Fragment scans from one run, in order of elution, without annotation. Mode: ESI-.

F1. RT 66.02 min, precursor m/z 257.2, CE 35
| m/z | rel. int. |
|---|---|
| 74.9 | 6 |
| 92.9 | 4 |
| 197.1 | 18 |
| 211.2 | 8 |
| 213.2 | 100 |
| 221.0 | 11 |
| 237.3 | 7 |
| 239.2 | 65 |
| 241.2 | 56 |

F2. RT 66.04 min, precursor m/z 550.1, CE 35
| m/z | rel. int. |
|---|---|
| 201.9 | 21 |
| 219.9 | 80 |
| 384.3 | 8 |
| 399.6 | 8 |
| 423.3 | 6 |
| 454.3 | 100 |
| 460.2 | 6 |
| 496.2 | 6 |
| 497.8 | 8 |
| 512.3 | 19 |
| 514.2 | 99 |
| 515.4 | 14 |
| 518.3 | 6 |
| 532.0 | 30 |

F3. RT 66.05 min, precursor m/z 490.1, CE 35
| m/z | rel. int. |
|---|---|
| 443.3 | 7 |
| 454.2 | 100 |
| 455.2 | 8 |
| 472.0 | 4 |

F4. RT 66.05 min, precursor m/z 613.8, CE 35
| m/z | rel. int. |
|---|---|
| 346.2 | 37 |
| 408.9 | 28 |
| 475.6 | 37 |
| 523.1 | 60 |
| 544.2 | 34 |
| 549.1 | 38 |
| 552.0 | 33 |
| 567.0 | 63 |
| 570.1 | 100 |
| 575.0 | 52 |
| 577.9 | 59 |
| 594.7 | 30 |
| 595.6 | 38 |
| 596.6 | 56 |

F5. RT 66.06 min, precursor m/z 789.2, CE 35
| m/z | rel. int. |
|---|---|
| 415.4 | 10 |
| 417.5 | 10 |
| 419.3 | 13 |
| 437.6 | 23 |
| 455.0 | 11 |
| 457.5 | 42 |
| 459.3 | 11 |
| 616.5 | 15 |
| 681.3 | 32 |
| 701.6 | 100 |
| 702.4 | 45 |
| 742.9 | 18 |
| 744.6 | 12 |
| 771.1 | 85 |

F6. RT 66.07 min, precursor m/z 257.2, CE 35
| m/z | rel. int. |
|---|---|
| 74.9 | 5 |
| 92.8 | 10 |
| 143.1 | 5 |
| 195.2 | 12 |
| 197.2 | 16 |
| 203.0 | 5 |
| 211.4 | 6 |
| 213.1 | 99 |
| 221.1 | 11 |
| 229.3 | 8 |
| 237.1 | 6 |
| 239.2 | 100 |
| 241.2 | 62 |
| 257.2 | 5 |

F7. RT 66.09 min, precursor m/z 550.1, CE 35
| m/z | rel. int. |
|---|---|
| 161.0 | 7 |
| 202.1 | 52 |
| 219.8 | 100 |
| 262.0 | 9 |
| 454.3 | 78 |
| 470.7 | 54 |
| 496.1 | 9 |
| 512.4 | 39 |
| 514.3 | 64 |
| 530.4 | 52 |
| 532.4 | 13 |

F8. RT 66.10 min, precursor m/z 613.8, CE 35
| m/z | rel. int. |
|---|---|
| 217.1 | 48 |
| 292.5 | 53 |
| 426.2 | 55 |
| 437.8 | 46 |
| 446.2 | 61 |
| 511.3 | 62 |
| 512.9 | 96 |
| 546.0 | 56 |
| 553.5 | 100 |
| 567.0 | 64 |
| 568.0 | 88 |
| 578.3 | 52 |
| 595.0 | 56 |
| 596.5 | 79 |

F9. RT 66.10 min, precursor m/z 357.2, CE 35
| m/z | rel. int. |
|---|---|
| 311.1 | 7 |
| 313.3 | 6 |
| 323.1 | 7 |
| 339.3 | 100 |
| 340.8 | 6 |
| 341.4 | 14 |

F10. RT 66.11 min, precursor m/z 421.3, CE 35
| m/z | rel. int. |
|---|---|
| 169.3 | 14 |
| 313.4 | 13 |
| 325.3 | 48 |
| 339.4 | 25 |
| 341.3 | 17 |
| 354.0 | 31 |
| 357.3 | 69 |
| 374.5 | 11 |
| 375.2 | 87 |
| 377.6 | 22 |
| 385.2 | 56 |
| 386.2 | 100 |
| 403.3 | 42 |
| 405.2 | 22 |

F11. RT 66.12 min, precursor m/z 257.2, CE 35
| m/z | rel. int. |
|---|---|
| 126.9 | 4 |
| 195.2 | 6 |
| 197.3 | 21 |
| 211.1 | 12 |
| 213.1 | 100 |
| 220.6 | 12 |
| 221.2 | 11 |
| 239.2 | 71 |
| 241.1 | 58 |

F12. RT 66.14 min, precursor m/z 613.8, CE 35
| m/z | rel. int. |
|---|---|
| 223.3 | 32 |
| 309.1 | 46 |
| 337.1 | 100 |
| 450.2 | 62 |
| 479.0 | 36 |
| 513.2 | 20 |
| 515.2 | 38 |
| 517.7 | 33 |
| 545.5 | 18 |
| 550.2 | 41 |
| 568.1 | 22 |
| 591.0 | 26 |
| 594.5 | 43 |
| 596.0 | 22 |

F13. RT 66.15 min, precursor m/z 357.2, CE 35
| m/z | rel. int. |
|---|---|
| 288.9 | 5 |
| 297.3 | 8 |
| 311.0 | 9 |
| 313.1 | 4 |
| 315.1 | 6 |
| 323.3 | 6 |
| 339.3 | 100 |
| 341.3 | 13 |

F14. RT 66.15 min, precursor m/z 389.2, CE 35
| m/z | rel. int. |
|---|---|
| 171.0 | 9 |
| 191.0 | 7 |
| 201.0 | 11 |
| 289.3 | 14 |
| 293.0 | 7 |
| 299.2 | 11 |
| 317.1 | 7 |
| 343.2 | 34 |
| 345.3 | 15 |
| 352.7 | 10 |
| 353.3 | 20 |
| 361.0 | 7 |
| 371.2 | 100 |
| 372.3 | 7 |

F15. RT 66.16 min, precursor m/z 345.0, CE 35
| m/z | rel. int. |
|---|---|
| 265.2 | 4 |
| 281.1 | 100 |
| 299.2 | 6 |
| 301.0 | 6 |
| 309.2 | 12 |
| 326.2 | 13 |
| 327.2 | 78 |

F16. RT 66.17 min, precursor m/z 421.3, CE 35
| m/z | rel. int. |
|---|---|
| 275.4 | 5 |
| 278.2 | 6 |
| 299.6 | 5 |
| 325.2 | 9 |
| 340.9 | 12 |
| 349.2 | 6 |
| 357.5 | 39 |
| 365.2 | 11 |
| 375.2 | 37 |
| 377.1 | 22 |
| 385.3 | 13 |
| 386.2 | 100 |
| 401.4 | 6 |
| 403.3 | 53 |

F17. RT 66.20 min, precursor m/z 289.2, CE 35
| m/z | rel. int. |
|---|---|
| 271.2 | 100 |

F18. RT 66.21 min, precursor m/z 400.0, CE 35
| m/z | rel. int. |
|---|---|
| 362.2 | 5 |
| 364.1 | 100 |
| 381.3 | 11 |
| 382.0 | 6 |

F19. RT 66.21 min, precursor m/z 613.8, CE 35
| m/z | rel. int. |
|---|---|
| 255.2 | 20 |
| 345.5 | 17 |
| 429.4 | 16 |
| 441.7 | 16 |
| 455.1 | 47 |
| 513.8 | 21 |
| 525.2 | 35 |
| 527.1 | 20 |
| 535.6 | 13 |
| 570.2 | 36 |
| 575.1 | 16 |
| 577.7 | 28 |
| 595.2 | 100 |
| 596.3 | 21 |

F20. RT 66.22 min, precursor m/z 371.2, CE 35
| m/z | rel. int. |
|---|---|
| 303.0 | 5 |
| 327.2 | 5 |
| 335.2 | 8 |
| 353.2 | 100 |

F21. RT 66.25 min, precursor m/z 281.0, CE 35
| m/z | rel. int. |
|---|---|
| 97.0 | 7 |
| 139.3 | 6 |
| 182.9 | 5 |
| 195.0 | 6 |
| 221.4 | 5 |
| 235.4 | 12 |
| 237.1 | 23 |
| 239.2 | 12 |
| 244.8 | 6 |
| 261.0 | 5 |
| 261.9 | 6 |
| 263.0 | 100 |
| 263.9 | 11 |
| 265.1 | 26 |

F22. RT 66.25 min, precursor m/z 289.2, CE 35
| m/z | rel. int. |
|---|---|
| 271.3 | 100 |

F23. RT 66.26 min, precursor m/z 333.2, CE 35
| m/z | rel. int. |
|---|---|
| 255.3 | 9 |
| 268.9 | 5 |
| 271.2 | 12 |
| 297.3 | 12 |
| 315.3 | 100 |

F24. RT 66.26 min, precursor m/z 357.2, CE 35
| m/z | rel. int. |
|---|---|
| 215.2 | 5 |
| 257.1 | 5 |
| 271.4 | 4 |
| 297.0 | 4 |
| 311.1 | 14 |
| 313.2 | 6 |
| 315.3 | 6 |
| 321.1 | 6 |
| 321.9 | 4 |
| 323.4 | 9 |
| 339.4 | 100 |
| 341.2 | 21 |

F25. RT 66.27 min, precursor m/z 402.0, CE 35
| m/z | rel. int. |
|---|---|
| 355.0 | 7 |
| 356.0 | 13 |
| 364.1 | 60 |
| 366.2 | 100 |
| 381.3 | 5 |
| 383.4 | 9 |
| 384.3 | 9 |

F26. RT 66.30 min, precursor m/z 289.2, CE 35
| m/z | rel. int. |
|---|---|
| 271.2 | 100 |

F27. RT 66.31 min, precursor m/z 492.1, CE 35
| m/z | rel. int. |
|---|---|
| 445.4 | 22 |
| 446.3 | 11 |
| 454.2 | 39 |
| 455.3 | 14 |
| 456.3 | 100 |
| 474.3 | 6 |

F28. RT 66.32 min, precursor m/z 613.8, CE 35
| m/z | rel. int. |
|---|---|
| 417.1 | 41 |
| 441.1 | 44 |
| 484.1 | 34 |
| 518.4 | 38 |
| 521.7 | 30 |
| 558.9 | 30 |
| 560.2 | 27 |
| 565.9 | 26 |
| 567.2 | 50 |
| 578.1 | 100 |
| 584.9 | 26 |
| 595.2 | 38 |
| 596.4 | 46 |
| 605.5 | 34 |

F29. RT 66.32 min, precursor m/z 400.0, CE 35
| m/z | rel. int. |
|---|---|
| 364.2 | 100 |
| 381.3 | 4 |

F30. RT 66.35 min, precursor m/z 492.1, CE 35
| m/z | rel. int. |
|---|---|
| 445.4 | 23 |
| 454.2 | 40 |
| 456.1 | 100 |

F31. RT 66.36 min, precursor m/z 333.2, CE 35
| m/z | rel. int. |
|---|---|
| 255.2 | 9 |
| 271.2 | 10 |
| 297.3 | 16 |
| 315.2 | 100 |

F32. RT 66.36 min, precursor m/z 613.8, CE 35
| m/z | rel. int. |
|---|---|
| 269.2 | 21 |
| 300.8 | 26 |
| 377.2 | 31 |
| 510.9 | 24 |
| 517.1 | 44 |
| 541.4 | 32 |
| 567.0 | 27 |
| 568.0 | 37 |
| 577.3 | 22 |
| 578.1 | 40 |
| 581.6 | 45 |
| 594.9 | 44 |
| 595.9 | 68 |
| 604.6 | 100 |

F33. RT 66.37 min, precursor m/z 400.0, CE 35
| m/z | rel. int. |
|---|---|
| 364.1 | 100 |
| 381.2 | 6 |
| 382.1 | 6 |

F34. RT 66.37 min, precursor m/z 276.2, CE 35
| m/z | rel. int. |
|---|---|
| 258.2 | 100 |

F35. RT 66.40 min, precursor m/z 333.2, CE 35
| m/z | rel. int. |
|---|---|
| 255.2 | 11 |
| 271.3 | 14 |
| 289.2 | 5 |
| 297.3 | 14 |
| 315.3 | 100 |

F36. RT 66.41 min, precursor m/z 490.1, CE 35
| m/z | rel. int. |
|---|---|
| 454.2 | 100 |
| 471.1 | 7 |

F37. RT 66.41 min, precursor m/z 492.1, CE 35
| m/z | rel. int. |
|---|---|
| 345.0 | 4 |
| 445.4 | 25 |
| 454.1 | 45 |
| 455.3 | 21 |
| 456.3 | 100 |
| 473.5 | 5 |

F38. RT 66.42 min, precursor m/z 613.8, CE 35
| m/z | rel. int. |
|---|---|
| 227.2 | 29 |
| 435.6 | 40 |
| 483.1 | 31 |
| 523.8 | 23 |
| 545.1 | 22 |
| 557.3 | 22 |
| 567.0 | 33 |
| 570.3 | 27 |
| 575.1 | 41 |
| 577.6 | 22 |
| 578.3 | 29 |
| 582.5 | 24 |
| 595.1 | 100 |
| 596.2 | 31 |

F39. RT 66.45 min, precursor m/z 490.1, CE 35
| m/z | rel. int. |
|---|---|
| 444.2 | 14 |
| 454.2 | 100 |
| 455.2 | 7 |
| 471.6 | 4 |

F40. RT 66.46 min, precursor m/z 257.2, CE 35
| m/z | rel. int. |
|---|---|
| 92.9 | 5 |
| 197.1 | 9 |
| 211.2 | 6 |
| 213.2 | 100 |
| 221.2 | 14 |
| 229.2 | 8 |
| 239.2 | 68 |
| 241.2 | 41 |

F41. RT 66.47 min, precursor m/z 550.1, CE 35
| m/z | rel. int. |
|---|---|
| 201.9 | 24 |
| 219.9 | 62 |
| 402.9 | 5 |
| 454.2 | 100 |
| 478.3 | 5 |
| 489.3 | 5 |
| 496.4 | 7 |
| 504.3 | 8 |
| 506.0 | 14 |
| 514.1 | 90 |
| 520.4 | 5 |
| 527.0 | 23 |
| 532.6 | 12 |
| 542.1 | 6 |

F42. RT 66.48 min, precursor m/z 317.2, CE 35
| m/z | rel. int. |
|---|---|
| 271.1 | 4 |
| 299.3 | 100 |

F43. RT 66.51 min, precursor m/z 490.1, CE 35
| m/z | rel. int. |
|---|---|
| 444.3 | 9 |
| 454.3 | 100 |
| 455.3 | 5 |

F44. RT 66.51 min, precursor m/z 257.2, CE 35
| m/z | rel. int. |
|---|---|
| 74.6 | 6 |
| 195.1 | 8 |
| 197.1 | 12 |
| 211.0 | 11 |
| 213.2 | 100 |
| 221.1 | 15 |
| 239.2 | 75 |
| 241.2 | 77 |

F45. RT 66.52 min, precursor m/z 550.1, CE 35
| m/z | rel. int. |
|---|---|
| 201.7 | 11 |
| 219.9 | 91 |
| 454.3 | 86 |
| 461.0 | 5 |
| 478.4 | 6 |
| 482.0 | 4 |
| 503.9 | 14 |
| 505.7 | 4 |
| 514.2 | 100 |
| 532.2 | 33 |

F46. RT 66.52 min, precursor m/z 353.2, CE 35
| m/z | rel. int. |
|---|---|
| 259.3 | 9 |
| 291.4 | 6 |
| 307.1 | 4 |
| 309.2 | 9 |
| 317.2 | 4 |
| 335.3 | 100 |
| 337.3 | 16 |

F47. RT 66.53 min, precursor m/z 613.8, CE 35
| m/z | rel. int. |
|---|---|
| 423.0 | 26 |
| 498.5 | 17 |
| 516.4 | 18 |
| 539.1 | 47 |
| 549.9 | 19 |
| 567.1 | 57 |
| 567.9 | 62 |
| 569.3 | 31 |
| 577.3 | 45 |
| 591.0 | 24 |
| 594.9 | 58 |
| 596.1 | 100 |
| 605.0 | 19 |
| 605.6 | 19 |

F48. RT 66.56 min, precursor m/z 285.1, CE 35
| m/z | rel. int. |
|---|---|
| 223.4 | 6 |
| 241.2 | 28 |
| 249.1 | 4 |
| 267.2 | 100 |
| 268.3 | 7 |
| 269.3 | 10 |

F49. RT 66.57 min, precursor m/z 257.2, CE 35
| m/z | rel. int. |
|---|---|
| 92.9 | 9 |
| 197.3 | 16 |
| 211.2 | 16 |
| 213.2 | 100 |
| 215.0 | 6 |
| 221.1 | 9 |
| 229.2 | 6 |
| 239.2 | 88 |
| 241.2 | 71 |

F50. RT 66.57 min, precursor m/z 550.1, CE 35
| m/z | rel. int. |
|---|---|
| 201.9 | 16 |
| 219.9 | 78 |
| 255.1 | 6 |
| 361.1 | 6 |
| 378.2 | 7 |
| 452.3 | 8 |
| 453.4 | 10 |
| 454.3 | 100 |
| 459.5 | 6 |
| 461.5 | 6 |
| 512.1 | 14 |
| 513.8 | 24 |
| 514.4 | 56 |
| 531.7 | 19 |

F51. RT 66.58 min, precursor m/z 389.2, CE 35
| m/z | rel. int. |
|---|---|
| 177.1 | 12 |
| 275.1 | 14 |
| 287.3 | 11 |
| 301.2 | 16 |
| 303.3 | 11 |
| 309.4 | 10 |
| 327.4 | 12 |
| 329.4 | 11 |
| 339.4 | 15 |
| 343.2 | 49 |
| 345.2 | 21 |
| 353.3 | 26 |
| 369.4 | 12 |
| 371.3 | 100 |

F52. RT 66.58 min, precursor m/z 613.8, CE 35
| m/z | rel. int. |
|---|---|
| 307.9 | 51 |
| 372.9 | 55 |
| 518.1 | 36 |
| 529.4 | 38 |
| 537.1 | 26 |
| 546.1 | 26 |
| 549.2 | 29 |
| 568.0 | 100 |
| 569.1 | 82 |
| 569.8 | 33 |
| 578.6 | 30 |
| 595.2 | 44 |
| 596.2 | 41 |
| 604.5 | 52 |

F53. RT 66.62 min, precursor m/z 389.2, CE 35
| m/z | rel. int. |
|---|---|
| 219.2 | 12 |
| 227.2 | 10 |
| 247.1 | 11 |
| 261.2 | 12 |
| 275.3 | 10 |
| 289.3 | 12 |
| 292.9 | 9 |
| 311.4 | 12 |
| 315.1 | 11 |
| 339.3 | 12 |
| 342.6 | 10 |
| 343.3 | 26 |
| 353.3 | 34 |
| 371.3 | 100 |

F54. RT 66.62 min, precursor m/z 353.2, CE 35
| m/z | rel. int. |
|---|---|
| 259.3 | 8 |
| 309.3 | 16 |
| 316.1 | 5 |
| 335.3 | 100 |
| 337.2 | 23 |

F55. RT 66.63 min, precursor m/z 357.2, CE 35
| m/z | rel. int. |
|---|---|
| 259.1 | 5 |
| 311.1 | 10 |
| 313.3 | 6 |
| 315.4 | 9 |
| 321.2 | 8 |
| 322.2 | 5 |
| 323.3 | 12 |
| 339.3 | 100 |
| 341.3 | 17 |
| 342.4 | 5 |

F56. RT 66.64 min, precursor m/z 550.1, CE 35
| m/z | rel. int. |
|---|---|
| 203.8 | 12 |
| 219.7 | 9 |
| 221.9 | 57 |
| 455.2 | 17 |
| 456.2 | 100 |
| 462.3 | 10 |
| 464.5 | 14 |
| 506.0 | 18 |
| 507.6 | 53 |
| 514.2 | 17 |
| 516.0 | 50 |
| 529.6 | 16 |
| 534.4 | 25 |
| 537.2 | 12 |

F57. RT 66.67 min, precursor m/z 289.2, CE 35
| m/z | rel. int. |
|---|---|
| 271.2 | 100 |

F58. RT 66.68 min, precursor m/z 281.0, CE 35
| m/z | rel. int. |
|---|---|
| 125.6 | 4 |
| 197.1 | 9 |
| 205.3 | 5 |
| 210.9 | 14 |
| 234.2 | 4 |
| 234.9 | 12 |
| 237.2 | 48 |
| 252.9 | 6 |
| 263.0 | 100 |
| 264.0 | 16 |
| 265.1 | 21 |
| 266.2 | 5 |

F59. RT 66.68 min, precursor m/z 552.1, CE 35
| m/z | rel. int. |
|---|---|
| 179.8 | 10 |
| 221.8 | 89 |
| 235.3 | 10 |
| 424.5 | 11 |
| 454.4 | 14 |
| 455.1 | 12 |
| 456.3 | 100 |
| 506.0 | 34 |
| 507.9 | 14 |
| 514.0 | 19 |
| 515.1 | 16 |
| 516.0 | 81 |
| 533.1 | 9 |
| 533.9 | 10 |

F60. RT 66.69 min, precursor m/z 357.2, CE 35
| m/z | rel. int. |
|---|---|
| 257.3 | 4 |
| 283.2 | 4 |
| 295.5 | 5 |
| 297.2 | 7 |
| 311.0 | 11 |
| 323.3 | 7 |
| 339.3 | 100 |
| 341.3 | 21 |

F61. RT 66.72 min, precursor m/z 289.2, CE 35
| m/z | rel. int. |
|---|---|
| 271.2 | 100 |

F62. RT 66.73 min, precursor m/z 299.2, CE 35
| m/z | rel. int. |
|---|---|
| 211.0 | 5 |
| 237.3 | 64 |
| 253.3 | 22 |
| 255.1 | 43 |
| 262.1 | 5 |
| 263.1 | 52 |
| 264.0 | 8 |
| 281.3 | 100 |
| 282.2 | 6 |
| 283.1 | 20 |

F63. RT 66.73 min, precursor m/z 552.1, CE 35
| m/z | rel. int. |
|---|---|
| 203.9 | 10 |
| 219.8 | 30 |
| 221.9 | 64 |
| 352.0 | 10 |
| 455.4 | 27 |
| 456.2 | 100 |
| 507.3 | 22 |
| 509.7 | 11 |
| 514.2 | 13 |
| 515.6 | 49 |
| 516.3 | 64 |
| 518.2 | 17 |
| 530.9 | 9 |
| 534.2 | 25 |

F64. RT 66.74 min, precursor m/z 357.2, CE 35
| m/z | rel. int. |
|---|---|
| 185.2 | 4 |
| 283.3 | 4 |
| 285.4 | 8 |
| 297.4 | 6 |
| 315.3 | 5 |
| 323.3 | 8 |
| 339.3 | 100 |
| 340.5 | 4 |
| 341.3 | 14 |
| 342.2 | 6 |

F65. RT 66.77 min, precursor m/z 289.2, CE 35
| m/z | rel. int. |
|---|---|
| 271.3 | 100 |

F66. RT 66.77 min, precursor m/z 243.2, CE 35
| m/z | rel. int. |
|---|---|
| 181.2 | 100 |
| 199.0 | 4 |
| 225.2 | 23 |
| 225.9 | 5 |

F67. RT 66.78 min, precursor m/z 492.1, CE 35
| m/z | rel. int. |
|---|---|
| 401.7 | 4 |
| 424.2 | 4 |
| 445.4 | 18 |
| 446.2 | 7 |
| 454.2 | 58 |
| 455.2 | 9 |
| 456.2 | 100 |
| 457.3 | 6 |
| 473.8 | 10 |

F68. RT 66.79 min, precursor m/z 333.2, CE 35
| m/z | rel. int. |
|---|---|
| 255.4 | 6 |
| 271.3 | 12 |
| 289.1 | 9 |
| 297.2 | 16 |
| 315.2 | 100 |

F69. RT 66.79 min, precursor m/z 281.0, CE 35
| m/z | rel. int. |
|---|---|
| 171.2 | 6 |
| 207.0 | 5 |
| 221.5 | 8 |
| 224.1 | 5 |
| 235.1 | 7 |
| 236.3 | 11 |
| 237.1 | 35 |
| 239.4 | 11 |
| 244.8 | 5 |
| 252.1 | 7 |
| 253.0 | 8 |
| 262.9 | 100 |
| 264.2 | 18 |
| 265.0 | 52 |

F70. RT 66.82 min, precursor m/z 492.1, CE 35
| m/z | rel. int. |
|---|---|
| 445.4 | 20 |
| 446.3 | 8 |
| 454.3 | 44 |
| 456.1 | 100 |
| 457.1 | 6 |
| 474.1 | 6 |

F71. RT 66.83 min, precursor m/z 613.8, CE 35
| m/z | rel. int. |
|---|---|
| 245.0 | 25 |
| 518.2 | 45 |
| 525.7 | 27 |
| 541.6 | 20 |
| 567.3 | 36 |
| 568.2 | 21 |
| 570.3 | 52 |
| 577.4 | 29 |
| 578.2 | 23 |
| 586.0 | 45 |
| 595.4 | 100 |
| 596.3 | 30 |
| 597.0 | 31 |
| 604.1 | 27 |

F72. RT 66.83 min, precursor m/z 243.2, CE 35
| m/z | rel. int. |
|---|---|
| 181.2 | 100 |
| 197.1 | 7 |
| 199.2 | 5 |
| 225.1 | 31 |

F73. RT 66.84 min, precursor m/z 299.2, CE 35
| m/z | rel. int. |
|---|---|
| 184.8 | 4 |
| 213.0 | 5 |
| 221.2 | 7 |
| 237.3 | 50 |
| 253.2 | 27 |
| 254.7 | 9 |
| 255.4 | 26 |
| 263.2 | 20 |
| 264.0 | 7 |
| 281.2 | 100 |
| 283.2 | 40 |

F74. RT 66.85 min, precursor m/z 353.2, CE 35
| m/z | rel. int. |
|---|---|
| 241.4 | 4 |
| 259.3 | 9 |
| 309.4 | 14 |
| 317.1 | 9 |
| 335.3 | 100 |
| 337.3 | 11 |

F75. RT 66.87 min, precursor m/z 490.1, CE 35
| m/z | rel. int. |
|---|---|
| 444.2 | 8 |
| 452.3 | 5 |
| 454.2 | 100 |
| 471.6 | 5 |
| 472.7 | 6 |

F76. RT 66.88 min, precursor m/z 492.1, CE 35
| m/z | rel. int. |
|---|---|
| 345.1 | 5 |
| 420.0 | 9 |
| 421.8 | 4 |
| 445.3 | 22 |
| 446.2 | 7 |
| 454.3 | 47 |
| 455.3 | 30 |
| 456.3 | 100 |
| 476.9 | 8 |

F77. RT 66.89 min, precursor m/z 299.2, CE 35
| m/z | rel. int. |
|---|---|
| 184.9 | 4 |
| 209.1 | 6 |
| 211.1 | 6 |
| 219.3 | 5 |
| 237.2 | 56 |
| 253.3 | 36 |
| 254.3 | 5 |
| 255.3 | 23 |
| 257.2 | 5 |
| 262.0 | 5 |
| 263.1 | 31 |
| 281.2 | 100 |
| 283.1 | 36 |

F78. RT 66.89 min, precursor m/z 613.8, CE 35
| m/z | rel. int. |
|---|---|
| 283.9 | 20 |
| 417.0 | 30 |
| 455.2 | 20 |
| 457.4 | 27 |
| 470.9 | 35 |
| 560.7 | 40 |
| 567.4 | 100 |
| 571.2 | 25 |
| 576.5 | 49 |
| 578.3 | 65 |
| 582.4 | 23 |
| 595.5 | 80 |
| 596.1 | 36 |
| 613.7 | 55 |

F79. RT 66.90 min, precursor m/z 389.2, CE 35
| m/z | rel. int. |
|---|---|
| 204.9 | 12 |
| 213.2 | 7 |
| 247.1 | 7 |
| 261.3 | 7 |
| 289.0 | 10 |
| 292.7 | 9 |
| 299.2 | 10 |
| 343.1 | 37 |
| 345.2 | 12 |
| 347.0 | 18 |
| 351.2 | 11 |
| 353.2 | 22 |
| 371.3 | 100 |
| 373.0 | 7 |

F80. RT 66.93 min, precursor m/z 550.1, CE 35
| m/z | rel. int. |
|---|---|
| 201.9 | 11 |
| 219.9 | 59 |
| 454.2 | 100 |
| 470.2 | 5 |
| 504.1 | 19 |
| 514.2 | 60 |
| 531.8 | 13 |

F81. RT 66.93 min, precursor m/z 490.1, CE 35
| m/z | rel. int. |
|---|---|
| 444.3 | 4 |
| 454.2 | 100 |
| 471.2 | 4 |
| 472.4 | 5 |

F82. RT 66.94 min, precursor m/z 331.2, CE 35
| m/z | rel. int. |
|---|---|
| 235.0 | 11 |
| 288.1 | 4 |
| 295.1 | 28 |
| 313.3 | 100 |

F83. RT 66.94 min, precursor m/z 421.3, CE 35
| m/z | rel. int. |
|---|---|
| 255.2 | 40 |
| 308.1 | 29 |
| 325.3 | 53 |
| 339.3 | 52 |
| 341.2 | 22 |
| 348.1 | 27 |
| 357.3 | 71 |
| 359.6 | 23 |
| 375.3 | 69 |
| 385.1 | 28 |
| 386.2 | 100 |
| 394.0 | 26 |
| 403.2 | 77 |
| 405.3 | 23 |

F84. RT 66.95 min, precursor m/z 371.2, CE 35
| m/z | rel. int. |
|---|---|
| 199.2 | 5 |
| 243.2 | 4 |
| 309.3 | 5 |
| 313.2 | 8 |
| 325.2 | 13 |
| 327.1 | 5 |
| 335.4 | 10 |
| 353.2 | 100 |
| 355.4 | 8 |

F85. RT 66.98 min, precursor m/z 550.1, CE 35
| m/z | rel. int. |
|---|---|
| 201.8 | 7 |
| 219.9 | 86 |
| 364.1 | 4 |
| 453.8 | 13 |
| 454.4 | 100 |
| 478.5 | 4 |
| 499.4 | 6 |
| 503.6 | 36 |
| 504.3 | 4 |
| 512.0 | 13 |
| 514.2 | 93 |
| 531.3 | 7 |

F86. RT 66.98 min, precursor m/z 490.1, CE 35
| m/z | rel. int. |
|---|---|
| 443.7 | 9 |
| 454.2 | 100 |

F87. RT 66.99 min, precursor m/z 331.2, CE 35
| m/z | rel. int. |
|---|---|
| 235.0 | 5 |
| 295.3 | 21 |
| 297.2 | 5 |
| 313.2 | 100 |

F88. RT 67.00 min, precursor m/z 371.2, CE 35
| m/z | rel. int. |
|---|---|
| 277.4 | 7 |
| 325.0 | 4 |
| 327.2 | 5 |
| 335.2 | 8 |
| 353.3 | 100 |
| 355.5 | 6 |

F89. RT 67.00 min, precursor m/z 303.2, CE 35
| m/z | rel. int. |
|---|---|
| 285.3 | 100 |

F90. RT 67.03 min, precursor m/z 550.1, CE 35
| m/z | rel. int. |
|---|---|
| 219.9 | 94 |
| 342.3 | 7 |
| 454.2 | 80 |
| 476.3 | 7 |
| 478.0 | 8 |
| 481.9 | 9 |
| 496.3 | 8 |
| 503.7 | 18 |
| 512.3 | 23 |
| 514.2 | 100 |
| 523.0 | 9 |
| 532.0 | 26 |
| 532.9 | 7 |
| 541.4 | 10 |

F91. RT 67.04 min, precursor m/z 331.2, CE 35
| m/z | rel. int. |
|---|---|
| 235.0 | 6 |
| 295.2 | 25 |
| 313.2 | 100 |

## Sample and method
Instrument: LTQ-FT (Thermo Fisher Scientific)
Sample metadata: blank or medium control
Project: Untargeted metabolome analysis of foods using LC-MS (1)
